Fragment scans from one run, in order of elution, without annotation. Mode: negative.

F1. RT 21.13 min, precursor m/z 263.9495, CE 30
# Mass | norm. int.
203.920 | 10000

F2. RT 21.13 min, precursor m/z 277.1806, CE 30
# Mass | norm. int.
51.248 | 1698
59.014 | 2739
104.301 | 1775
277.183 | 10000

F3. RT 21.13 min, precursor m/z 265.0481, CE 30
# Mass | norm. int.
55.517 | 2502
58.492 | 3093
72.870 | 2460
120.726 | 2487
121.030 | 10000
181.212 | 2903
223.374 | 3032
230.706 | 2649

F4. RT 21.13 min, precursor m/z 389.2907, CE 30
# Mass | norm. int.
59.014 | 10000

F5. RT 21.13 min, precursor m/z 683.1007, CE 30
# Mass | norm. int.
74.972 | 6680
75.489 | 6729
113.703 | 8467
177.457 | 7656
190.642 | 8940
265.753 | 7847
327.421 | 10000

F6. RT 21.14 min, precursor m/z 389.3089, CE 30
# Mass | norm. int.
59.014 | 10000

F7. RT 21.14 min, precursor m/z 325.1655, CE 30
# Mass | norm. int.
113.061 | 3071
325.169 | 10000

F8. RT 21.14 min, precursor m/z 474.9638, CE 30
# Mass | norm. int.
55.290 | 1522
58.568 | 1350
79.806 | 1500
88.292 | 1427
137.545 | 1329
141.301 | 1354
184.954 | 1907
244.975 | 10000
277.087 | 1304
322.570 | 1246

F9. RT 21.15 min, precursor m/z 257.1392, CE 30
# Mass | norm. int.
256.237 | 3420
257.141 | 4346
257.176 | 2079
257.209 | 2651
257.239 | 10000

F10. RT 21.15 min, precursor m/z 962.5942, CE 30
# Mass | norm. int.
107.892 | 7461
128.104 | 8530
171.814 | 7500
172.873 | 7612
207.969 | 9067
210.046 | 7573
224.264 | 8271
239.029 | 7671
285.083 | 7666
313.359 | 8276
327.242 | 9272
344.668 | 10000
369.194 | 8599
370.318 | 8638
435.134 | 8057
451.419 | 7935
463.685 | 7759
506.205 | 7900
506.930 | 8418
524.635 | 7529
573.949 | 9219
634.129 | 7476
660.180 | 7583
668.046 | 7949
687.003 | 7876
707.615 | 8184
746.625 | 8726
928.453 | 9277

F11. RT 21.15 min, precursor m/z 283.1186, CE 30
# Mass | norm. int.
282.251 | 107
283.264 | 10000

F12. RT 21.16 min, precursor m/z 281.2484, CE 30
# Mass | norm. int.
121.030 | 58
281.249 | 10000

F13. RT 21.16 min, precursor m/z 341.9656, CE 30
# Mass | norm. int.
68.996 | 2312
112.985 | 10000
145.052 | 1084
145.976 | 1092
275.032 | 1149

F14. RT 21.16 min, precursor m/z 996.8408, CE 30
# Mass | norm. int.
106.640 | 7827
129.538 | 9141
188.300 | 7515
198.431 | 7817
285.752 | 9204
784.155 | 10000
825.863 | 9146

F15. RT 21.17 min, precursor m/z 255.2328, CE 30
# Mass | norm. int.
255.161 | 95
255.201 | 377
255.233 | 10000
255.287 | 56
255.303 | 69

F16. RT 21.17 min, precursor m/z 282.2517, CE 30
# Mass | norm. int.
50.905 | 646
78.021 | 615
155.106 | 636
201.028 | 818
282.252 | 10000

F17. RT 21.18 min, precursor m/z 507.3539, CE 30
# Mass | norm. int.
59.014 | 10000
66.002 | 2152
85.229 | 2262
110.154 | 2496
178.527 | 2408

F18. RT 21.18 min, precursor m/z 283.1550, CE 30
# Mass | norm. int.
283.264 | 10000

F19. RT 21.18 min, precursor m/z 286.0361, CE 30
# Mass | norm. int.
59.014 | 10000
63.917 | 782
180.907 | 721
201.979 | 1166
225.980 | 1037

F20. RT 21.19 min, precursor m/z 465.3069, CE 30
# Mass | norm. int.
58.151 | 978
59.014 | 10000
73.648 | 833
333.596 | 867
405.285 | 3994

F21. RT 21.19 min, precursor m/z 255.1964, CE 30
# Mass | norm. int.
255.201 | 349
255.233 | 10000

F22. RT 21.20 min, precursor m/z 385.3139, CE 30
# Mass | norm. int.
59.014 | 5332
91.022 | 6538
324.881 | 5527
334.779 | 5620
369.286 | 10000
385.317 | 6606

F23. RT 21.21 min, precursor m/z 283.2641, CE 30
# Mass | norm. int.
283.264 | 10000

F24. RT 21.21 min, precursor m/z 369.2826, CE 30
# Mass | norm. int.
59.014 | 2866
61.988 | 1543
67.954 | 1377
77.067 | 1484
141.017 | 1908
369.285 | 10000

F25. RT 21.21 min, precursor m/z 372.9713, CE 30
# Mass | norm. int.
52.177 | 2625
52.350 | 2920
59.014 | 5610
61.839 | 2352
61.988 | 10000
100.467 | 2302
157.436 | 2488
345.003 | 2483

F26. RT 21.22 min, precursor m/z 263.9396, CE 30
# Mass | norm. int.
59.014 | 10000
137.087 | 6465
161.918 | 7256
226.963 | 5371

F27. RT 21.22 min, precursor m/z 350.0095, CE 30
# Mass | norm. int.
59.014 | 1969
61.988 | 236
121.029 | 10000

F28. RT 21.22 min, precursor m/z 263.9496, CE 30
# Mass | norm. int.
59.014 | 10000
203.916 | 8345

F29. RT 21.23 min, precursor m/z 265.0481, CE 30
# Mass | norm. int.
121.030 | 10000
129.865 | 2432
138.877 | 2112
191.092 | 2191

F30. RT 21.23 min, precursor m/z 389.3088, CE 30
# Mass | norm. int.
59.014 | 10000

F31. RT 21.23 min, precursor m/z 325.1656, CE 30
# Mass | norm. int.
82.104 | 3540
325.168 | 10000

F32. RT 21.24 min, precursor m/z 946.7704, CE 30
# Mass | norm. int.
136.917 | 8613
226.458 | 8721
292.307 | 8706
499.969 | 10000

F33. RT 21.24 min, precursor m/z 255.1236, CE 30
# Mass | norm. int.
255.200 | 386
255.233 | 10000

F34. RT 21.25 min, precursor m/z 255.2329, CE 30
# Mass | norm. int.
255.162 | 68
255.202 | 350
255.233 | 10000
255.304 | 74

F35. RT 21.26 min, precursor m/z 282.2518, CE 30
# Mass | norm. int.
64.022 | 651
76.547 | 691
223.379 | 735
282.252 | 10000

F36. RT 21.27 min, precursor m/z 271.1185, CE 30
# Mass | norm. int.
59.014 | 8868
271.118 | 10000

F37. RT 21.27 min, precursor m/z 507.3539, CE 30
# Mass | norm. int.
59.014 | 10000
83.171 | 3254
105.806 | 3279
181.627 | 4746
363.564 | 3452

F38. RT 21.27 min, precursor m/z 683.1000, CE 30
# Mass | norm. int.
128.886 | 9819
250.189 | 9839
338.557 | 10000

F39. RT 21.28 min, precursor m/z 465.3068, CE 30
# Mass | norm. int.
59.014 | 10000
122.771 | 1101
170.429 | 961
205.703 | 1020
217.403 | 977
231.778 | 938
353.516 | 1140
353.570 | 953
405.288 | 4487

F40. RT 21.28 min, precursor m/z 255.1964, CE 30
# Mass | norm. int.
255.163 | 88
255.202 | 317
255.233 | 10000

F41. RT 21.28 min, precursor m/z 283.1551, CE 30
# Mass | norm. int.
283.264 | 10000

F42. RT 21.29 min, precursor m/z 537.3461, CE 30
# Mass | norm. int.
59.014 | 7720
66.782 | 4023
253.984 | 3738
477.328 | 10000

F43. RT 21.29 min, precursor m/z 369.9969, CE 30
# Mass | norm. int.
59.014 | 10000
89.046 | 2501
99.009 | 2847

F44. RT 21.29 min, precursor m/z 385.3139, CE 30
# Mass | norm. int.
56.891 | 5674
59.014 | 6465
91.021 | 6128
369.286 | 9907
385.310 | 10000

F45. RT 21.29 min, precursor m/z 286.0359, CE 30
# Mass | norm. int.
59.014 | 10000
201.979 | 1025
225.979 | 1287
226.988 | 676

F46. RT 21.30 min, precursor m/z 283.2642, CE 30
# Mass | norm. int.
283.264 | 10000
283.347 | 70

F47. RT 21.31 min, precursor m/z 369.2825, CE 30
# Mass | norm. int.
59.014 | 4998
99.009 | 2070
113.826 | 2284
118.583 | 1965
137.335 | 1853
171.451 | 2006
369.284 | 10000

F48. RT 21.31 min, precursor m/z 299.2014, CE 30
# Mass | norm. int.
59.014 | 10000
62.980 | 2593
121.030 | 3467
182.812 | 2542
217.005 | 5142
239.162 | 3415

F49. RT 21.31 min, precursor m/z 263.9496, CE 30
# Mass | norm. int.
51.994 | 529
59.014 | 10000
61.988 | 1218
121.030 | 1748
158.938 | 704
161.918 | 5479
179.930 | 2778
203.898 | 552
203.930 | 7876
204.933 | 1949
221.931 | 1497

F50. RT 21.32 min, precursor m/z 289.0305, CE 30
# Mass | norm. int.
59.014 | 10000
60.017 | 1017
186.965 | 297
203.974 | 235
204.975 | 986
227.972 | 228
228.975 | 1248
229.982 | 307
268.002 | 212

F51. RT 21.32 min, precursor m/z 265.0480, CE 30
# Mass | norm. int.
117.697 | 2441
121.029 | 10000
228.625 | 2147
246.363 | 2834

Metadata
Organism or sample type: Caenorhabditis elegans
Mass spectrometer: Thermo Orbitrap ID-X Tribrid
Preparation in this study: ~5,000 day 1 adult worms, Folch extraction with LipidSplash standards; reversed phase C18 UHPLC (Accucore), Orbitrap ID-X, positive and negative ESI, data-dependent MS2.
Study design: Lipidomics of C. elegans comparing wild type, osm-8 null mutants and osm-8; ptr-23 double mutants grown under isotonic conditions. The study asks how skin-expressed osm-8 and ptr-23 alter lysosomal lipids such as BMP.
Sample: time: day 1 adult; material: whole worms (day 1 adults); method: negative mode lipidomics, C18; medium: NGM plates with OP50, 51 mM NaCl; genotype: osm-8(dr170) mutant
Data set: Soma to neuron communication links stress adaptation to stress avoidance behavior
